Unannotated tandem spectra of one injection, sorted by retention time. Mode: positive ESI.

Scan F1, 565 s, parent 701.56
[
371.3006, 1.00
372.2930, 0.20
504.3429, 0.09
505.3949, 0.03
528.3820, 0.10
529.3242, 0.04
544.3551, 0.37
545.4311, 0.12
645.4835, 0.11
646.5092, 0.05
665.3276, 0.15
666.3750, 0.06
]

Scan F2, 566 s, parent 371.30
[
198.1056, 0.13
199.1748, 0.03
214.1093, 0.08
341.3074, 0.12
342.3533, 0.03
355.2586, 0.13
356.2637, 1.00
357.2682, 0.20
]

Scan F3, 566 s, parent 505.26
[
174.0486, 0.22
219.1484, 0.09
233.0682, 0.32
247.0806, 0.31
253.1314, 0.04
275.0778, 0.84
276.1595, 0.09
281.1172, 0.16
295.1409, 0.25
296.2743, 0.05
299.1550, 0.79
300.2704, 0.10
313.1839, 0.04
331.2503, 0.21
332.3474, 0.05
371.3718, 0.12
421.3470, 0.07
447.2015, 1.00
448.2302, 0.22
461.2121, 0.06
469.0663, 0.05
487.2064, 0.07
]

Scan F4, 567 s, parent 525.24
[
148.9818, 0.22
193.0438, 0.45
194.0266, 0.04
207.0757, 0.04
233.0842, 0.03
251.0522, 0.14
275.0045, 0.03
279.1331, 0.16
291.0797, 0.08
293.1289, 0.16
301.1542, 0.04
315.2023, 0.04
319.1068, 1.00
320.2125, 0.18
331.3519, 0.05
333.0915, 0.09
439.1465, 0.10
467.1903, 0.72
468.2758, 0.16
481.1275, 0.03
507.3018, 0.42
508.4310, 0.12
]

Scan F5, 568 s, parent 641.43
[
209.1689, 0.03
221.2106, 0.08
323.1081, 0.03
355.2603, 0.04
359.3009, 0.03
364.2921, 0.03
373.2742, 0.03
457.3567, 0.04
483.4031, 0.06
507.5070, 0.04
535.4258, 0.03
549.3529, 1.00
550.5005, 0.04
563.3713, 0.13
568.3087, 0.06
569.2560, 0.04
581.4063, 0.07
582.4101, 0.03
605.1520, 0.04
622.6378, 0.05
623.3766, 0.27
624.4247, 0.11
]

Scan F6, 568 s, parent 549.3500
[
197.0680, 0.13
207.0741, 0.26
221.2027, 0.26
223.2200, 0.22
225.2877, 0.15
237.1516, 0.23
259.2020, 0.14
263.3207, 0.26
265.2749, 0.13
267.1406, 0.11
277.3017, 0.10
281.2465, 0.24
293.3384, 0.16
309.2341, 0.12
323.2532, 0.55
331.4042, 0.13
397.2592, 0.32
453.4759, 0.26
457.3130, 0.51
471.4093, 0.63
489.2947, 0.25
531.3575, 1.00
]

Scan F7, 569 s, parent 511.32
[
148.9636, 0.23
149.8831, 0.03
207.1122, 0.40
208.0480, 0.05
247.0968, 0.10
265.1239, 1.00
266.1290, 0.13
287.0550, 0.26
288.1413, 0.03
305.1830, 0.21
306.1530, 0.02
452.5104, 0.03
453.1740, 0.37
454.1451, 0.09
493.3301, 0.84
494.3586, 0.28
]

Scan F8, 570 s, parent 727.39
[
221.2180, 0.04
353.2604, 0.03
361.1212, 0.02
371.2419, 0.04
431.3049, 0.02
469.5024, 0.02
487.4096, 0.02
501.2602, 0.02
502.3831, 0.03
505.4412, 0.02
523.3688, 0.03
547.3760, 0.11
561.4337, 0.06
579.4269, 0.06
621.5325, 0.08
635.4155, 1.00
639.4084, 0.16
640.4014, 0.03
709.4112, 0.15
710.4937, 0.08
]

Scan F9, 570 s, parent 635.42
[
195.1354, 0.05
207.0729, 0.04
221.0367, 0.05
277.3013, 0.05
279.3001, 0.11
286.1534, 0.07
289.3323, 0.05
301.1633, 0.13
307.3141, 0.05
339.1583, 0.11
361.1661, 0.08
367.3071, 0.06
395.3394, 0.04
403.2582, 0.05
413.4429, 0.06
431.3047, 0.06
443.3123, 0.05
451.3232, 0.08
469.3109, 0.22
487.3156, 0.17
529.4667, 0.26
547.4004, 1.00
]

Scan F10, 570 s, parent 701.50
[
356.3836, 0.03
371.2875, 1.00
372.2955, 0.20
504.3765, 0.08
505.4354, 0.03
528.3373, 0.09
544.4348, 0.30
545.4490, 0.11
645.4620, 0.10
646.5427, 0.05
665.3333, 0.10
666.4122, 0.03
]

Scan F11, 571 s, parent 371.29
[
198.0755, 0.20
199.0768, 0.03
214.0966, 0.05
315.3423, 0.02
341.2096, 0.10
342.1392, 0.02
355.2779, 0.16
356.2499, 1.00
357.3041, 0.19
]

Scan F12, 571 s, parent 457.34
[
191.0554, 0.06
213.0227, 0.48
214.1221, 0.05
227.0199, 1.00
228.1472, 0.12
231.1897, 0.03
251.1318, 0.05
253.1278, 0.37
254.1227, 0.05
267.1147, 0.44
268.0847, 0.09
290.2372, 0.10
365.3260, 0.07
371.3455, 0.02
396.4503, 0.02
397.3499, 0.02
399.1315, 0.19
400.2007, 0.03
425.1307, 0.06
439.3991, 0.03
441.3726, 0.02
]

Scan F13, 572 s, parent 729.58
[
221.1306, 0.05
353.2634, 0.02
371.3058, 0.03
372.2842, 0.03
506.4291, 0.02
524.3386, 0.02
547.5536, 0.04
548.4349, 0.09
561.5725, 0.03
562.4615, 0.08
579.8864, 0.04
580.4942, 0.06
622.5010, 0.08
623.5206, 0.02
635.6165, 0.22
636.4641, 1.00
637.4207, 0.20
639.8583, 0.04
640.4673, 0.17
641.4385, 0.03
710.4320, 0.19
711.4510, 0.06
]

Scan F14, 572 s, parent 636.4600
[
207.0602, 0.06
222.1707, 0.08
223.1603, 0.07
279.1924, 0.14
280.2599, 0.08
301.2805, 0.14
302.2592, 0.14
323.3465, 0.06
339.2882, 0.08
361.3284, 0.07
362.2899, 0.10
414.4375, 0.06
452.6749, 0.06
469.3870, 0.10
470.3879, 0.20
487.4765, 0.13
488.3899, 0.20
529.3712, 0.12
530.3478, 0.33
547.4571, 0.32
548.4401, 1.00
549.4019, 0.14
]

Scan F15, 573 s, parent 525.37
[
149.0498, 0.21
193.0340, 0.32
194.0886, 0.04
207.1310, 0.07
233.0398, 0.03
251.1406, 0.13
275.1541, 0.04
279.0927, 0.13
291.1738, 0.06
293.2551, 0.14
301.2225, 0.03
315.2006, 0.05
319.1111, 1.00
320.2446, 0.15
331.3140, 0.05
333.2614, 0.08
439.1928, 0.07
467.1531, 0.67
468.2511, 0.16
506.7248, 0.04
507.4193, 0.27
508.3460, 0.07
]

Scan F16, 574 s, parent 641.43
[
207.1615, 0.04
221.1511, 0.11
247.0752, 0.03
323.1813, 0.04
355.3044, 0.04
364.2726, 0.03
373.3220, 0.04
377.3636, 0.03
471.4135, 0.03
483.3337, 0.05
507.5053, 0.03
535.3660, 0.05
545.3470, 0.04
549.3638, 1.00
550.3874, 0.06
563.4622, 0.14
564.4501, 0.05
568.2180, 0.05
581.4861, 0.10
605.1312, 0.04
623.3168, 0.34
624.4041, 0.10
]

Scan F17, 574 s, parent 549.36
[
195.1959, 0.12
207.1160, 0.24
209.1411, 0.14
221.1529, 0.30
223.1888, 0.18
225.2049, 0.14
237.1136, 0.25
259.2509, 0.13
263.1730, 0.52
275.1099, 0.12
281.2353, 0.29
293.1423, 0.11
323.2090, 0.79
379.3319, 0.10
397.1920, 0.27
415.2476, 0.13
443.5307, 0.09
453.4625, 0.15
457.2476, 0.49
471.3770, 0.49
489.4322, 0.19
531.4453, 1.00
]

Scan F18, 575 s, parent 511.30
[
148.9515, 0.17
207.1480, 0.27
208.1131, 0.03
247.0990, 0.07
265.1125, 0.65
266.1867, 0.09
287.0902, 0.16
288.2478, 0.03
305.1055, 0.13
453.1967, 0.32
454.2014, 0.07
493.3254, 1.00
494.3426, 0.25
]

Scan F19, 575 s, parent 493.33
[
177.1141, 0.30
195.2268, 0.03
221.0163, 0.05
239.0802, 0.03
255.1949, 0.21
265.1312, 0.07
283.1295, 1.00
284.1671, 0.04
299.1260, 0.30
299.8334, 0.03
343.1618, 0.24
405.3730, 0.16
449.3542, 0.10
]

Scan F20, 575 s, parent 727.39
[
221.1172, 0.06
301.2236, 0.03
345.3303, 0.03
353.2982, 0.03
371.2873, 0.04
469.4712, 0.03
501.2596, 0.02
502.2554, 0.06
505.4273, 0.03
523.3502, 0.03
529.4417, 0.04
543.3676, 0.03
547.3527, 0.10
561.4451, 0.08
579.5019, 0.08
621.5013, 0.09
635.3930, 1.00
636.4872, 0.07
639.3834, 0.16
640.5242, 0.04
709.4218, 0.16
710.5864, 0.07
]

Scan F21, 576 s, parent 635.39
[
195.1982, 0.06
221.1889, 0.06
261.1760, 0.09
279.2043, 0.17
301.2320, 0.19
307.2639, 0.06
313.3257, 0.07
323.2227, 0.08
339.1589, 0.15
347.2049, 0.06
361.3093, 0.11
367.1818, 0.06
395.3939, 0.06
413.3870, 0.06
427.4081, 0.09
431.2416, 0.09
451.1655, 0.07
469.3739, 0.09
487.3444, 0.19
529.3573, 0.33
547.3381, 1.00
548.3596, 0.06
]

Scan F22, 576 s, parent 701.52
[
356.2778, 0.02
371.3009, 1.00
372.2914, 0.19
504.3904, 0.05
528.3893, 0.04
544.4089, 0.20
545.4994, 0.06
645.4165, 0.06
646.4178, 0.03
665.3198, 0.05
]

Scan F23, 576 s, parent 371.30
[
198.0713, 0.17
214.1786, 0.03
341.1805, 0.08
355.2914, 0.17
356.2575, 1.00
357.2585, 0.18
]

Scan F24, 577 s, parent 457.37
[
191.0452, 0.07
213.0396, 0.49
214.0844, 0.03
227.0451, 1.00
228.1189, 0.11
245.2318, 0.02
251.0529, 0.08
253.0446, 0.41
254.1306, 0.03
267.0690, 0.51
268.0602, 0.05
290.1801, 0.09
365.3587, 0.05
371.2558, 0.02
399.1483, 0.20
400.2310, 0.04
411.2499, 0.03
425.2374, 0.06
426.3527, 0.03
439.4030, 0.04
]

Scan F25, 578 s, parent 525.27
[
148.9559, 0.18
193.0272, 0.24
207.0026, 0.13
232.9946, 0.02
251.0397, 0.18
274.9717, 0.03
279.1642, 0.12
280.1219, 0.02
291.1216, 0.04
293.1562, 0.15
294.2196, 0.03
315.2012, 0.06
319.1482, 1.00
320.1906, 0.13
331.3110, 0.05
333.2730, 0.09
439.2562, 0.04
467.1883, 0.73
468.1938, 0.15
481.3963, 0.03
507.3627, 0.27
508.3969, 0.08
]

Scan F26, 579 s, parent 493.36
[
177.1008, 0.26
195.1387, 0.08
221.0683, 0.08
239.1937, 0.06
247.0821, 0.06
255.2437, 0.14
265.1288, 0.06
283.1236, 1.00
299.1300, 0.45
335.2665, 0.04
343.1657, 0.29
371.3852, 0.08
405.3319, 0.15
449.4255, 0.14
457.2526, 0.05
460.1217, 0.06
464.3534, 0.34
465.3091, 0.17
474.5353, 0.11
475.2943, 0.11
476.3243, 0.05
477.3036, 0.06
]

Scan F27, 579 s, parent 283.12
[
88.9240, 0.73
133.0235, 1.00
151.0750, 0.02
177.0857, 0.77
195.1528, 0.31
221.1396, 0.06
227.2855, 0.02
239.0385, 0.24
265.1935, 0.10
]

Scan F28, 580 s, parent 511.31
[
148.9439, 0.11
207.0395, 0.20
247.0936, 0.04
265.1137, 0.45
266.1986, 0.06
287.0759, 0.12
288.1849, 0.02
305.0732, 0.10
306.1588, 0.02
453.1655, 0.24
454.2776, 0.05
493.3055, 1.00
494.3925, 0.30
]

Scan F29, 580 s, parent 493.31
[
161.0839, 0.03
177.0939, 0.30
195.0321, 0.05
210.9309, 0.02
221.0482, 0.10
239.1794, 0.05
255.1871, 0.19
265.1370, 0.07
283.1869, 1.00
299.0958, 0.47
343.2023, 0.27
405.2887, 0.10
449.4184, 0.17
]

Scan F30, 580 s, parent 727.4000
[
221.1235, 0.05
301.3488, 0.02
345.3282, 0.03
353.3647, 0.04
371.2862, 0.03
469.3018, 0.03
487.4035, 0.03
501.2593, 0.03
502.2710, 0.03
505.3602, 0.04
523.4572, 0.03
543.4373, 0.03
547.3991, 0.11
561.4800, 0.09
579.4724, 0.08
621.4606, 0.09
635.3769, 1.00
636.3764, 0.06
639.3794, 0.19
640.4289, 0.04
709.4703, 0.15
710.5777, 0.07
]

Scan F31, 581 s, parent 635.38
[
181.0389, 0.04
209.0215, 0.04
221.1349, 0.07
249.1857, 0.06
251.1841, 0.05
277.2151, 0.06
279.1735, 0.16
301.2055, 0.21
307.1591, 0.07
323.2512, 0.18
339.2932, 0.11
361.3572, 0.06
373.1902, 0.05
413.3121, 0.08
431.2112, 0.06
451.3415, 0.04
469.3986, 0.10
487.3971, 0.23
529.4777, 0.19
547.4222, 1.00
548.4424, 0.07
617.4505, 0.06
]

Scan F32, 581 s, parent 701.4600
[
331.2825, 0.02
371.2986, 1.00
372.3098, 0.17
504.3854, 0.04
528.3328, 0.04
544.3792, 0.14
545.4392, 0.05
645.4252, 0.05
646.4543, 0.02
665.3265, 0.04
]

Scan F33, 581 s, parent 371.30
[
198.1678, 0.19
341.1941, 0.04
355.2383, 0.15
356.2519, 1.00
357.2942, 0.16
]

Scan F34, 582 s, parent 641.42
[
207.1896, 0.03
209.1187, 0.03
221.1379, 0.12
247.1542, 0.03
323.1710, 0.03
364.3424, 0.05
377.3112, 0.04
383.3371, 0.03
483.3264, 0.05
535.3911, 0.04
545.4243, 0.03
549.3381, 1.00
550.3851, 0.04
563.3721, 0.13
564.4777, 0.03
568.4548, 0.03
581.4833, 0.09
582.5245, 0.03
605.1620, 0.04
622.7257, 0.04
623.4481, 0.27
624.4622, 0.13
]

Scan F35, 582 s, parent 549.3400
[
203.1854, 0.09
207.1461, 0.11
209.1584, 0.13
221.1176, 0.37
223.2493, 0.13
225.1729, 0.11
237.1466, 0.18
249.1803, 0.09
259.2394, 0.09
263.1214, 0.41
277.2888, 0.10
281.2986, 0.13
291.2389, 0.13
293.1642, 0.10
323.3028, 0.80
397.3377, 0.26
415.3273, 0.10
457.4982, 0.28
471.3621, 0.42
489.4633, 0.23
513.3868, 0.10
531.4268, 1.00
]

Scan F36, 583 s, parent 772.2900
[
313.2960, 0.86
314.3695, 0.60
335.3815, 0.18
336.2846, 0.15
495.4858, 0.09
497.2091, 0.44
509.3404, 0.09
517.3564, 0.28
567.3366, 0.44
573.5400, 0.12
574.5826, 0.37
591.3901, 0.18
592.4115, 1.00
613.4633, 0.11
715.4167, 0.37
725.7430, 0.10
736.4070, 0.30
739.2815, 0.18
753.5524, 0.42
754.4699, 0.19
755.6086, 0.17
760.3414, 0.19
]

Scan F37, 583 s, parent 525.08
[
148.9765, 0.23
193.0217, 0.22
207.0150, 0.18
251.0903, 0.20
273.1283, 0.03
275.1975, 0.03
279.1781, 0.11
291.2271, 0.04
293.0927, 0.19
294.1700, 0.04
315.1987, 0.09
319.1243, 1.00
320.1099, 0.14
331.2490, 0.05
333.1643, 0.07
387.2032, 0.02
439.1464, 0.07
467.2082, 0.74
468.1837, 0.16
481.2792, 0.03
507.2923, 0.36
508.3484, 0.11
]

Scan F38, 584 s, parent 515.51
[
305.2046, 0.20
357.2557, 0.26
358.1921, 0.20
430.4373, 0.23
442.2296, 0.19
455.1899, 0.29
456.2282, 0.31
457.2110, 0.57
458.2843, 0.19
459.9240, 0.53
460.5482, 1.00
471.3858, 0.18
478.0428, 0.21
479.0276, 0.30
482.2649, 0.31
483.3439, 0.28
484.2802, 0.53
496.2478, 0.20
497.2963, 0.68
499.2823, 0.30
500.3039, 0.36
501.3195, 0.23
]

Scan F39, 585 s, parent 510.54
[
149.0621, 0.06
207.0947, 0.11
247.1563, 0.02
265.0994, 0.23
287.1838, 0.07
305.1989, 0.06
453.1712, 0.13
493.3279, 1.00
494.3286, 0.06
]

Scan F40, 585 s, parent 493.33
[
177.0054, 0.32
195.1068, 0.05
221.0475, 0.12
239.1169, 0.05
265.1195, 0.11
283.1050, 1.00
299.2230, 0.44
343.1060, 0.24
386.8996, 0.04
405.4084, 0.18
449.3568, 0.12
]

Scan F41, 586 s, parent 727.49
[
221.1809, 0.04
345.3254, 0.03
371.3244, 0.03
399.3945, 0.02
469.2767, 0.02
502.2744, 0.06
523.4625, 0.03
529.3730, 0.02
543.4589, 0.03
547.3455, 0.11
561.3656, 0.05
562.5341, 0.02
579.4701, 0.06
580.5106, 0.03
621.3926, 0.06
622.4809, 0.02
635.3679, 1.00
636.3740, 0.11
639.4134, 0.13
640.4684, 0.04
709.4702, 0.15
710.5212, 0.08
]

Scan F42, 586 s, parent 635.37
[
221.1857, 0.07
223.1231, 0.06
261.2139, 0.07
279.2230, 0.13
286.2820, 0.06
289.1936, 0.06
301.2473, 0.16
305.3750, 0.04
307.2706, 0.04
323.1506, 0.07
339.2310, 0.13
361.2991, 0.08
367.3380, 0.04
413.4180, 0.05
451.3928, 0.07
469.3527, 0.12
487.4904, 0.11
511.4499, 0.05
529.4697, 0.20
547.3890, 1.00
548.4551, 0.07
617.4921, 0.05
]

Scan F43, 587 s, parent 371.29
[
198.0847, 0.21
341.2554, 0.03
355.2599, 0.17
356.2522, 1.00
357.2419, 0.19
]

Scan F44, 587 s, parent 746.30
[
270.3333, 0.52
298.3415, 0.33
311.3446, 0.90
313.3182, 0.91
371.3755, 0.16
469.3129, 0.21
549.5765, 0.51
566.4250, 0.16
567.2114, 1.00
579.3978, 0.35
597.5705, 0.11
639.4129, 0.32
653.2744, 0.10
657.4394, 0.12
667.3684, 0.10
687.3149, 0.13
711.3534, 0.10
713.5460, 0.11
727.4405, 0.51
728.4009, 0.24
729.4010, 0.11
734.7189, 0.10
]

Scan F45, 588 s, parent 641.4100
[
208.9555, 0.03
221.1733, 0.09
263.1480, 0.03
323.3109, 0.04
355.2219, 0.04
364.2047, 0.04
377.3082, 0.04
457.2620, 0.03
483.3955, 0.04
507.3818, 0.04
531.4628, 0.04
535.4620, 0.05
549.4044, 1.00
550.4739, 0.06
563.4080, 0.12
564.4676, 0.06
581.4145, 0.09
582.4253, 0.03
605.2090, 0.05
622.8154, 0.07
623.4616, 0.23
624.5189, 0.12
]

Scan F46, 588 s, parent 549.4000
[
189.2345, 0.12
207.1335, 0.14
209.1093, 0.18
221.2070, 0.48
225.0668, 0.28
235.1472, 0.13
237.1772, 0.25
263.1811, 0.29
273.2885, 0.20
277.3027, 0.16
281.2143, 0.22
291.3320, 0.18
323.2413, 0.70
351.2481, 0.12
377.2731, 0.13
397.3614, 0.44
443.1630, 0.14
453.3075, 0.13
457.3884, 0.29
471.2933, 0.73
489.3975, 0.21
531.3956, 1.00
]

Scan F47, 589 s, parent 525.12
[
148.9579, 0.27
193.0442, 0.18
207.0793, 0.26
251.1283, 0.30
252.1105, 0.04
273.0722, 0.04
275.1012, 0.03
279.1008, 0.11
291.1591, 0.04
293.1088, 0.26
315.1946, 0.12
319.1469, 1.00
320.1602, 0.14
331.2486, 0.06
333.1269, 0.06
439.1277, 0.09
467.1838, 0.72
468.2710, 0.17
481.2235, 0.04
506.7508, 0.04
507.3999, 0.25
508.4227, 0.09
]

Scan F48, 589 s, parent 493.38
[
177.0562, 0.38
195.1836, 0.05
221.0376, 0.10
239.1131, 0.07
255.2836, 0.23
265.1288, 0.09
283.1740, 1.00
299.1902, 0.46
335.3215, 0.09
343.1534, 0.31
371.3388, 0.14
372.3434, 0.06
405.4321, 0.18
436.3352, 0.04
449.3816, 0.17
457.2227, 0.05
464.3483, 0.74
465.4035, 0.26
466.3385, 0.04
474.2969, 0.16
475.2441, 0.14
477.3610, 0.08
]

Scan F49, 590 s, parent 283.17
[
88.9883, 0.46
132.9816, 1.00
177.0370, 0.74
195.1524, 0.19
221.1597, 0.06
239.2422, 0.19
264.8742, 0.05
]

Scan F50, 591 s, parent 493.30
[
177.0156, 0.28
195.0827, 0.04
210.8586, 0.02
221.1327, 0.08
239.2164, 0.05
255.1983, 0.27
265.1310, 0.06
283.1954, 1.00
299.1664, 0.38
343.2111, 0.27
405.4002, 0.12
449.2571, 0.13
]

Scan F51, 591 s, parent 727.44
[
221.1618, 0.05
301.3157, 0.02
313.2750, 0.03
371.3161, 0.03
481.4695, 0.02
502.2728, 0.04
523.2735, 0.03
529.3116, 0.02
543.5248, 0.02
547.3461, 0.10
561.3971, 0.08
579.3920, 0.05
621.3869, 0.07
622.4308, 0.02
635.3961, 1.00
636.4221, 0.07
639.4593, 0.15
640.5273, 0.04
709.4299, 0.11
710.5591, 0.10
]

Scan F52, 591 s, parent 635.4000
[
195.1827, 0.05
221.2689, 0.08
223.0208, 0.05
249.2562, 0.06
251.3124, 0.08
277.2541, 0.06
279.2793, 0.12
286.3242, 0.09
289.2294, 0.08
291.1666, 0.09
301.2505, 0.20
307.2836, 0.10
323.2386, 0.05
339.3025, 0.10
361.2881, 0.07
395.4456, 0.05
451.3727, 0.07
469.3790, 0.17
487.4321, 0.22
529.2625, 0.20
547.4758, 1.00
548.5231, 0.07
]

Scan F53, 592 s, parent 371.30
[
198.1227, 0.21
341.2876, 0.03
355.4277, 0.22
356.2976, 1.00
357.2152, 0.21
]

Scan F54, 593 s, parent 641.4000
[
207.0690, 0.04
209.1729, 0.04
221.0421, 0.12
323.2764, 0.04
355.2910, 0.04
364.3011, 0.04
377.3793, 0.05
383.2905, 0.03
483.4198, 0.08
507.5241, 0.05
531.4512, 0.04
535.3838, 0.05
545.4246, 0.04
549.3660, 1.00
550.5096, 0.04
563.4907, 0.16
564.5835, 0.05
581.4864, 0.10
582.5566, 0.03
605.1010, 0.05
623.3156, 0.31
624.4089, 0.14
]

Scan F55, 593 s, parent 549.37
[
197.1533, 0.13
207.0806, 0.31
209.1164, 0.17
221.0692, 0.30
223.2060, 0.27
237.0558, 0.23
259.1632, 0.26
263.1672, 0.31
277.2851, 0.24
281.2744, 0.24
293.2015, 0.13
313.0878, 0.16
323.1556, 0.77
339.3217, 0.14
351.3675, 0.15
397.3567, 0.27
415.2847, 0.25
453.3643, 0.15
457.3763, 0.66
471.4463, 0.54
489.4887, 0.24
531.3778, 1.00
]

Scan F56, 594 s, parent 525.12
[
148.9450, 0.31
193.1036, 0.21
207.0819, 0.36
251.0673, 0.38
252.0896, 0.07
273.1069, 0.06
275.0891, 0.06
279.1684, 0.12
291.2007, 0.05
293.1260, 0.29
294.2804, 0.05
315.1571, 0.12
319.1313, 1.00
320.1443, 0.15
333.1595, 0.07
411.0379, 0.04
439.2215, 0.10
467.1350, 0.72
468.1522, 0.17
506.6538, 0.03
507.3660, 0.34
508.3349, 0.12
]

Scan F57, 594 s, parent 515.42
[
251.0308, 0.12
287.2262, 0.19
357.3470, 0.20
358.2163, 0.13
454.0784, 0.17
455.1857, 0.31
456.2066, 0.17
457.2935, 0.21
460.4135, 1.00
469.0747, 0.15
477.9038, 0.25
479.2088, 0.24
480.1857, 0.16
481.1305, 0.18
482.4394, 0.19
484.3042, 0.25
485.4080, 0.17
496.1790, 0.26
497.3236, 0.42
498.2099, 0.26
499.3602, 0.29
500.4142, 0.16
]

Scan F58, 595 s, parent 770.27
[
311.3821, 0.21
313.3472, 0.47
438.4720, 0.15
495.3279, 0.36
517.3907, 0.27
545.2309, 0.13
572.6893, 0.15
589.5233, 0.21
590.6193, 1.00
591.6332, 0.17
651.5391, 0.33
709.6691, 0.15
711.5558, 0.39
713.3992, 0.21
733.4047, 0.16
734.2688, 0.60
738.3911, 0.14
739.4202, 0.16
751.8161, 0.42
752.5450, 0.23
753.5098, 0.29
760.9477, 0.28
]

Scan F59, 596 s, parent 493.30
[
176.9975, 0.28
195.1145, 0.04
211.0820, 0.03
221.0265, 0.07
239.1745, 0.07
255.2041, 0.36
265.1813, 0.06
283.1217, 1.00
299.1985, 0.39
343.1283, 0.28
405.3753, 0.14
449.3834, 0.14
]

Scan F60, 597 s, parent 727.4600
[
221.1371, 0.04
345.3285, 0.03
353.3843, 0.03
361.2238, 0.03
371.3038, 0.04
481.3074, 0.02
502.2991, 0.03
505.5403, 0.02
523.3972, 0.03
543.4276, 0.03
547.4733, 0.09
561.3510, 0.07
562.3892, 0.02
579.4906, 0.06
621.4312, 0.06
622.4125, 0.02
635.3875, 1.00
636.4113, 0.10
639.4551, 0.13
640.4975, 0.03
709.4028, 0.15
710.4955, 0.08
]

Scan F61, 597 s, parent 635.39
[
207.2463, 0.04
209.2303, 0.04
220.8702, 0.05
223.2441, 0.07
225.1635, 0.04
277.1183, 0.06
279.2477, 0.12
301.2778, 0.19
323.2204, 0.07
339.2397, 0.09
349.2932, 0.05
361.2583, 0.10
362.3416, 0.06
367.3331, 0.04
395.2556, 0.05
451.5190, 0.05
469.3476, 0.19
487.3278, 0.15
511.4149, 0.06
529.4999, 0.17
547.3619, 1.00
617.5634, 0.05
]

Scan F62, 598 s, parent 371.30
[
198.0369, 0.21
199.1194, 0.02
355.2312, 0.18
356.2728, 1.00
357.2740, 0.20
]

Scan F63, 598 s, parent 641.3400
[
207.1658, 0.03
221.1838, 0.09
223.0844, 0.03
263.2478, 0.03
323.2650, 0.03
355.3811, 0.03
364.2585, 0.03
373.2834, 0.03
377.2977, 0.04
383.2997, 0.03
483.4090, 0.06
507.3774, 0.04
531.5211, 0.03
535.4366, 0.04
545.4893, 0.03
549.3572, 1.00
563.4616, 0.13
564.5555, 0.03
581.5304, 0.09
605.3940, 0.03
623.4359, 0.32
624.4600, 0.07
]

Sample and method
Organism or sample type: Pelagomonas sp.
Instrument: LTQ XL
Preparation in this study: Total lipid extracts of phytoplankton cultures analysed by LC-MS on an LTQ XL in positive ion mode.
Run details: extract: total lipid extract; method: LTQ XL, positive mode; strain: CCMP1756; medium: iron-free medium
Data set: Eukaryotic marine phytoplankton cultures total lipid extracts positive mode
